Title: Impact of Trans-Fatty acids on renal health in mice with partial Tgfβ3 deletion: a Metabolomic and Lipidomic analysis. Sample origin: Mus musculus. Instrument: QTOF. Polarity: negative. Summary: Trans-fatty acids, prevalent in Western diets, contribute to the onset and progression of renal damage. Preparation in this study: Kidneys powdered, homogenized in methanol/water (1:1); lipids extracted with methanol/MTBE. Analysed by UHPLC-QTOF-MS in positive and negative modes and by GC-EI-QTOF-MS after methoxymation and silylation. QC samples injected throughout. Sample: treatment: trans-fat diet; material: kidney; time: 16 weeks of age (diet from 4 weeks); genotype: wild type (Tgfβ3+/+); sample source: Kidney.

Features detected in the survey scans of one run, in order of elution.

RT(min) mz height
37.33 204.957 1.0e3
37.35 297.902 8.8e2
37.40 180.916 1.9e3
37.40 176.952 8.8e2
37.43 235.925 1.6e3
37.53 114.949 9.4e2
37.58 304.031 1.2e3
37.60 239.905 1.8e3
37.62 352.854 1.5e3
37.63 154.991 2.8e3
37.63 170.971 8.9e2
37.67 253.920 1.5e3
37.68 102.933 9.5e2
37.78 283.008 9.2e2
37.78 289.907 9.0e2
37.82 292.984 1.1e3
37.82 243.889 8.8e2
37.87 255.941 8.9e2
37.97 221.971 8.9e2
38.03 154.991 3.1e3
38.03 253.923 1.0e3
38.05 164.929 1.5e3
38.07 151.890 1.0e3
38.10 146.956 1.8e3
38.10 456.009 8.8e2
38.12 186.934 1.2e3
38.12 158.949 1.0e3
38.15 235.925 1.5e3
38.17 236.951 1.6e3
38.23 255.943 9.4e2
38.27 152.994 1.2e3
38.28 310.986 9.2e2
38.32 235.926 1.5e3
38.32 184.878 8.7e2
38.35 146.957 1.5e3
38.35 164.928 1.3e3
38.38 288.936 9.3e2
38.40 218.979 8.7e2
38.42 221.972 9.4e2
38.50 151.892 9.9e2
